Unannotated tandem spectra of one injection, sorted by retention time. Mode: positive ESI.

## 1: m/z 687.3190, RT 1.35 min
strong (>30%): 303.0783 407.2312
medium (5-30%): 141.0216 185.0487 363.2018 389.2173 408.2344 409.2471 569.2848 669.3057 687.3179
weak (<5%): 304.0823 570.2878

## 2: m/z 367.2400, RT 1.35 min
strong (>30%): 91.0586 105.0748 115.0588 117.0749 128.0672 129.0743 131.0905 141.0751 143.0907 153.0751 155.0903 165.0757 167.0904 181.1062
medium (5-30%): 77.0424 79.0588 103.0587 130.0792 142.0831 145.1067 154.0811 166.0831 168.0971 169.1068 178.0842 183.1215 193.1069 195.1216

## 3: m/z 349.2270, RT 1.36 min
strong (>30%): 91.0582 105.0747 115.0595 117.0752 128.0672 129.0747 141.0751 143.0903 153.0764 154.0830 155.0908 165.0762 166.0825 167.0916 168.0940 169.1067 178.0838 179.0921 181.1072 193.1070
medium (5-30%): 131.0902 142.0812 156.0987 157.1056 183.1208 195.1247 207.1240 209.1400

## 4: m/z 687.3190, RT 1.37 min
strong (>30%): 303.0789 407.2320
medium (5-30%): 141.0214 185.0485 363.2059 408.2334
weak (<5%): 409.2377 687.3171

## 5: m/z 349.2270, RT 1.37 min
strong (>30%): 91.0579 105.0751 115.0587 117.0750 128.0676 129.0744 131.0902 141.0752 142.0822 143.0905 153.0752 154.0831 155.0915 165.0759 166.0819 167.0919 168.0978 169.1068 179.0914 181.1074 193.1081
medium (5-30%): 152.0676 156.0960 178.0844 180.0993 195.1236 207.1246 209.1403

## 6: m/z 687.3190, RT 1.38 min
strong (>30%): 303.0790 407.2322
medium (5-30%): 141.0222 185.0494 363.2042 408.2347 687.3218
weak (<5%): 409.2385

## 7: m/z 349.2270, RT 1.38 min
strong (>30%): 91.0585 105.0757 115.0589 117.0746 128.0668 129.0736 141.0749 142.0809 143.0907 153.0752 154.0836 155.0915 165.0759 166.0827 167.0911 168.0980 169.1064 178.0826 179.0929 181.1076 193.1072 195.1239 209.1394
medium (5-30%): 156.0957 180.0987 183.1218 191.0933 207.1242

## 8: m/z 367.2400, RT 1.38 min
strong (>30%): 77.0437 91.0586 105.0741 115.0593 117.0749 128.0677 129.0752 131.0906 141.0758 143.0907 145.1056 153.0750 155.0914 165.0762 167.0920 169.1072 179.0920 181.1073
medium (5-30%): 79.0588 93.0738 142.0808 154.0844 157.1059 166.0849 168.0977 183.1225 193.1072 195.1219

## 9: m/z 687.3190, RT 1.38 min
strong (>30%): 303.0781 407.2314
medium (5-30%): 141.0214 185.0485 408.2348 687.3177
weak (<5%): 363.2026 409.2416 569.2872

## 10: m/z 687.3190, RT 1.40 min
strong (>30%): 303.0792 407.2315
medium (5-30%): 141.0214 185.0494 363.2025 389.2214 408.2369 569.2881 687.3190
weak (<5%): 213.0992 409.2357 570.2990

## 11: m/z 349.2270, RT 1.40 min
strong (>30%): 91.0588 105.0747 115.0586 117.0732 128.0674 129.0743 131.0901 141.0754 142.0809 143.0910 153.0750 154.0843 155.0938 165.0759 166.0836 167.0910 169.1079 178.0827 179.0916 181.1073 209.1389
medium (5-30%): 152.0679 168.1002 183.1231 191.0910 193.1102 195.1240 207.1243

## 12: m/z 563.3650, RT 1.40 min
strong (>30%): 91.0599 105.0726 117.0750 119.0904 122.0668 129.0714 131.0888 133.1045 143.0919 145.1090 146.1076 157.1060 159.1218 160.0853 181.1075 182.1232 186.0993 188.1101 195.1250 199.1241 209.1383 212.1143 223.1562 240.1511 250.1693 260.1358 315.1534 404.2758

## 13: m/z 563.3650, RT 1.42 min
strong (>30%): 91.0598 94.0678 105.0737 117.0750 122.0636 136.1173 143.0905 145.1054 155.0913 157.1060 160.0856 162.0991 167.0919 169.1103 172.1219 181.1074 182.1236 183.1252 186.1002 194.1136 195.1253 197.1375 209.1392 212.1155 214.1289 223.1554 251.1473 252.1507

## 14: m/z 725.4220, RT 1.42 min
strong (>30%): 122.0647 143.0910 145.1065 157.1080 182.1234 209.1395 223.1557 234.1234 251.1508
medium (5-30%): 91.0585 119.0900 121.0701 129.0733 131.0913 136.1171 159.1231 171.1233 174.0982 181.1082 183.1256 186.0995 188.1132 209.1023 212.1137 252.1504 260.1346 432.2670 449.2921

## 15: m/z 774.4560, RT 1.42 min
strong (>30%): 136.0819 140.1123 185.1357
medium (5-30%): 70.0693 84.0505 86.1002 102.0597 115.0912 141.1148 167.1236 186.1378 226.1275 247.1183 249.1692 296.1724
weak (<5%): 91.0597 139.1279 233.1387 246.1282 264.1400 268.2702 564.4147 620.3373 745.4944

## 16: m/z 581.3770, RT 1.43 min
strong (>30%): 70.0695 91.0586 105.0764 129.0773 136.1161 164.1122 182.1250 223.1602
medium (5-30%): 94.0711 109.0698 119.0893 120.0895 128.0676 134.1001 145.1082 146.1053 162.0976 167.0919 171.1228 173.1003 174.0984 183.1244 185.0994 194.1121 208.1209 213.1275 221.1440 240.1504

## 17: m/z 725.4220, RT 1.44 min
strong (>30%): 143.0900 145.1062 182.1243 223.1557 234.1201 251.1517
medium (5-30%): 105.0739 119.0902 122.0662 131.0913 136.1170 155.0906 157.1073 159.1210 160.0828 164.1133 169.1068 171.1226 174.0983 181.1099 183.1248 186.0986 188.1131 195.1235 209.1381 260.1389 432.2693 449.2925

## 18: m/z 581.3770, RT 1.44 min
strong (>30%): 91.0607 136.1172 143.0898 147.1185 169.1066 182.1230 209.1439
medium (5-30%): 93.0754 95.0875 106.0792 108.0861 109.0697 119.0921 133.1086 135.0489 139.1282 141.0721 145.1072 155.0912 164.1138 167.0898 173.1022 181.1076 183.1192 183.1317 185.1006 199.1589 296.1246

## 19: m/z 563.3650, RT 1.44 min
strong (>30%): 91.0588 105.0727 117.0747 131.0913 136.1161 143.0903 145.1045 160.0810 181.1060 182.1230 209.1353 212.1152 223.1564 286.1510 432.2671
medium (5-30%): 119.0907 122.0645 128.0669 129.0761 155.0927 157.1058 162.0978 164.1131 174.0984 183.1255 224.1160 251.1505 268.1776

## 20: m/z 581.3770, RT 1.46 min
strong (>30%): 91.0561 105.0757 129.0725 135.0484 136.1157 143.0916 145.1030 154.0817 157.1030 182.1202 183.1275 192.1126
medium (5-30%): 94.0683 109.0660 109.0913 131.0911 141.0744 142.0808 158.1024 164.1081 174.0990 195.1233 207.1211 208.1273 223.1574 247.1632 266.1608 485.3189

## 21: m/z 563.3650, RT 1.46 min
strong (>30%): 70.0698 93.0737 105.0751 119.0890 122.0654 131.0910 136.1165 143.0883 145.1030 157.1117 171.1246 174.0979 181.1066 182.1240 193.1108 197.1382 209.1355 234.1194 253.1703
medium (5-30%): 91.0587 108.0886 117.0765 129.0733 133.1065 214.1323 223.1573 225.1695 251.1539

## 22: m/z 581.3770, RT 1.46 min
strong (>30%): 70.0691 91.0587 105.0749 110.0662 119.0878 135.0499 136.1153 139.1276 143.0926 145.1063 159.1278 164.1150 169.1050 181.1045 182.1206 183.1257 199.1592 207.1233
medium (5-30%): 80.0552 108.0812 109.0722 147.0852 157.1088 170.1081 195.1278 211.1167 240.1487 241.1643

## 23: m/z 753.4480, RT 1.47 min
strong (>30%): 70.0692 84.0488 102.0600 115.0914 136.0812 226.1266
medium (5-30%): 86.1005 91.0577 119.0535 130.0552 137.0829 169.1388 181.1055 198.1315 203.1102 213.0941 219.1216 231.1055 246.1339 247.1173 249.1687 264.1417 268.2731 344.1687 389.1937 412.2364 523.2798 620.3276

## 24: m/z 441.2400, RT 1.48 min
strong (>30%): 441.2397
medium (5-30%): 91.0597 105.0744 130.0750 131.0898 151.0815 152.0721 157.1069 165.0596 188.0783 213.1777 219.1054 261.1126 262.1229 275.0986 275.1317 293.1598 329.1810 423.2270 424.2248
weak (<5%): 107.0548 133.0697 178.0699 209.1030 217.1219 252.0738 261.1280 311.1758

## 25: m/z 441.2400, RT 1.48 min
strong (>30%): 441.2386
medium (5-30%): 91.0591 103.0626 105.0762 117.0761 130.0712 133.0693 145.0736 179.0873 185.0831 193.0927 261.1203 262.1225 275.0950 276.1356 423.2228
weak (<5%): 96.0255 107.0889 108.0876 161.0609 177.0959 179.0708 211.1834 217.1318 259.1098 302.1975 424.2291 438.1382

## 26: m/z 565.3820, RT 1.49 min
strong (>30%): 70.0694 105.0769 119.0909 136.1169 157.1051 182.1244 183.1234 214.1275 225.1721 253.1665
medium (5-30%): 91.0567 131.0905 144.0912 145.1054 155.0926 158.1053 159.1234 162.0956 164.1145 169.1070 171.1229 174.0981 195.1207 197.1417 211.1194 211.1586 254.1674 451.3138

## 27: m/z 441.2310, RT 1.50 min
strong (>30%): 105.0732 133.0721 441.2366
medium (5-30%): 79.0551 107.0539 115.0579 116.0662 130.0699 131.0938 135.0169 135.0874 143.0932 145.0627 151.0911 155.0953 159.0862 161.1371 164.0393 181.1002 183.0185 211.0532 223.0445 237.0681 248.1173 275.0945 275.1299 329.1763 423.2249

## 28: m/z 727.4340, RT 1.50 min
strong (>30%): 70.0690 182.1237 253.1678
medium (5-30%): 117.0584 119.0892 135.0850 136.0816 136.1180 143.0896 145.1056 155.0920 157.1061 164.1144 169.1077 183.1252 184.1388 188.1132 198.2279 209.1319 211.1168 211.1550 225.1706 234.1199 235.1557 254.1691 260.1359 270.1937 451.3070

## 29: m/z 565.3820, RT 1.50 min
strong (>30%): 70.0692 105.0738 129.0741 136.1185 143.0898 157.1062 182.1241 183.1244 209.1389 225.1728 235.1545 253.1763
medium (5-30%): 93.0736 119.0906 122.0650 133.1074 145.1068 147.1251 155.0925 160.0830 169.1009 174.0961 184.1255 195.1238 196.1283 212.1541 451.3058 452.2905

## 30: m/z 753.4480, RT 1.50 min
strong (>30%): 70.0689 84.0479 102.0605 115.0909 136.0814 226.1264
medium (5-30%): 86.0999 91.0597 98.9880 101.0730 154.0944 169.1388 173.0316 181.1038 183.1153 198.1315 199.1222 203.1079 208.1164 227.1310 231.1066 247.1173 249.1686 264.1454 389.2043 412.2341 524.2652 675.4609

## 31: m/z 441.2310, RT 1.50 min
strong (>30%): 105.0731 133.0689
medium (5-30%): 77.0406 95.0661 107.0542 113.0769 115.0622 117.0764 121.0010 123.0409 130.0721 132.0551 135.0168 144.0877 145.0705 146.0650 146.9915 158.0747 173.1062 185.0679 198.0332 210.1591 219.9923 247.1321 262.1292 329.1770 339.0674 423.2249

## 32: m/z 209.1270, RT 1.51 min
strong (>30%): 107.0538
medium (5-30%): 77.0418 95.0549 108.0563 135.0856
weak (<5%): 91.0581

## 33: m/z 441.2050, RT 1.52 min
strong (>30%): 105.0746
medium (5-30%): 79.0633 84.0413 103.0602 107.0542 115.0578 115.0671 119.0527 121.0011 122.1019 130.0764 133.0703 134.0730 135.0865 140.9779 145.0721 158.0734 163.0299 166.1250 167.0175 173.1026 185.0773 193.0378 277.1194 305.0916 423.2221 426.2272 441.2082

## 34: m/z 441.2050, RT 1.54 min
strong (>30%): 105.0747 115.0545 133.0712 135.0865
medium (5-30%): 78.9895 79.0584 81.0740 95.0541 95.0870 103.0585 107.0518 108.0598 109.1100 116.0733 130.0807 140.1130 145.0695 159.1031 163.0234 167.0864 174.1039 185.0751 193.0371 205.1248 211.0506 251.1648 275.1218 441.1989

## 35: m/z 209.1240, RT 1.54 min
strong (>30%): 107.0541
medium (5-30%): 77.0421 95.0533 108.0572 135.0862
weak (<5%): 91.0584

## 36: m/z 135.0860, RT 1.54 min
strong (>30%): 77.0414 91.0591 107.0539
medium (5-30%): 67.0648 78.0396 79.0590 92.0571 92.0636 93.0647 94.0692 95.0527 96.0878 119.0560 120.0587
weak (<5%): 78.0501 80.0491 80.9799 81.0572 81.0693 90.0539 95.0727 109.0156 115.0592 118.0738 119.0390 135.0837

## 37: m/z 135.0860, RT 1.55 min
strong (>30%): 77.0437 79.0620 91.0594 107.0527
medium (5-30%): 51.0248 65.0389 66.0440 78.0477 80.0310 80.0506 80.9749 89.0425 92.0647 92.1132 93.0679 94.0727 96.0864 99.0408 107.0914 117.0601 119.0439 121.0967
weak (<5%): 81.0624 81.0767 83.0395 94.0495 94.0639 105.0728

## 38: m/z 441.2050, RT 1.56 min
strong (>30%): 70.0705 105.0756 116.0753 133.0704 135.0853 140.1137
medium (5-30%): 95.0909 97.0852 103.0568 115.0571 117.0807 121.0023 129.0748 130.0707 141.1134 146.0643 168.1069 183.0136 185.1448 188.0760 189.1382 195.0667 203.1442 211.0479 215.0579 250.0216 408.2955 423.2324

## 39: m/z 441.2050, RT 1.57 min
strong (>30%): 70.0697 105.0739 116.0769 133.0711 140.1146 211.0510
medium (5-30%): 77.0405 79.0558 91.0591 93.0736 95.0900 96.0634 97.0144 107.0540 109.1036 145.0717 167.1246 168.0992 172.0851 175.1234 181.0951 185.1394 203.1425 207.1358 309.3102 350.1669 354.3061 381.3423

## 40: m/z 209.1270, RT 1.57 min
strong (>30%): 107.0540
medium (5-30%): 77.0417 91.0616 95.0545 108.0572 115.0599 135.0862 165.0774 168.0861
weak (<5%): 105.0673 153.0694 154.0768 167.0812 178.0836

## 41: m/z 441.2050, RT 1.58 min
strong (>30%): 105.0748 116.0770 133.0732 140.1135
medium (5-30%): 70.0691 91.0580 106.0563 107.0806 108.0863 109.0666 115.0575 117.0776 121.0192 130.0705 131.0490 131.0885 144.0872 159.1030 164.1154 185.1357 196.0714 203.1438 233.1273 260.1266 293.9999 298.1641 350.0373 386.0998

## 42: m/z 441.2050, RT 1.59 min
strong (>30%): 91.0598 93.0728 116.0749 140.1146 198.1297 424.2330
medium (5-30%): 70.0699 79.0600 82.0728 96.0857 105.0739 117.0754 135.0425 168.0905 170.1618 179.0887 181.1147 194.1211 198.1462 198.1575 203.1508 205.0376 209.2140 211.0486 231.0462 275.1869 294.0136 355.3134

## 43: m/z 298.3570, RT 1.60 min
strong (>30%): 158.1978 186.2280 298.3573
medium (5-30%): 187.2356
weak (<5%): 71.0912 84.0785 156.1828 159.1968 170.0695 184.2110

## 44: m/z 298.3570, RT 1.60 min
strong (>30%): 158.1964 186.2290 298.3570
weak (<5%): 77.0441 152.0773 156.1821 159.2004 184.2167 187.2317

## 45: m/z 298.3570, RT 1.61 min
strong (>30%): 158.1973 186.2283 298.3568
weak (<5%): 71.0897 156.1790 159.1985 184.2127 187.2323

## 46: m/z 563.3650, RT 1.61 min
strong (>30%): 70.0691 91.0590 94.0696 119.0905 122.0671 131.0877 136.1195 143.0919 144.0965 145.1097 159.1232 160.0811 164.1136 174.0996 181.1046 182.1238 183.1213 186.1008 195.1215 199.1095 200.1143 209.1413 212.1140 223.1558 225.1658 234.1257 251.1527 272.1334

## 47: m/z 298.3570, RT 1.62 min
strong (>30%): 158.1962 186.2287 298.3573
weak (<5%): 156.1807 159.1992 184.2099 187.2299

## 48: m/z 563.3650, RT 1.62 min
strong (>30%): 91.0564 93.0770 105.0750 119.0913 122.0682 129.0730 136.1178 143.0912 145.1062 159.1203 169.1083 171.1216 174.0980 179.0909 181.1087 182.1225 183.1219 195.1238 197.1434 207.1226 208.1271 214.1307 223.1557
medium (5-30%): 117.0779 166.0793 198.1009 212.1153 233.1357

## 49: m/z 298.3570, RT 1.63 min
strong (>30%): 158.1966 186.2286 298.3568
medium (5-30%): 156.1803 159.1995 187.2319
weak (<5%): 94.0685 108.0835 184.2141

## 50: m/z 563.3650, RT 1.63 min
strong (>30%): 91.0591 94.0712 105.0748 119.0907 122.0663 136.1161 143.0898 145.1070 157.1090 161.0878 164.1156 175.1031 181.1068 182.1228 183.1256 209.1385 224.1172 234.1198
medium (5-30%): 117.0731 129.0752 169.1054 188.1160 198.0994 210.1457 223.1564 286.1519 433.2640 449.2925

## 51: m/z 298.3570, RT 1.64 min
strong (>30%): 158.1960 298.3569
medium (5-30%): 186.2288
weak (<5%): 71.0892 91.0561 98.0658 105.0751 115.0571 159.2026 184.2123 187.2327
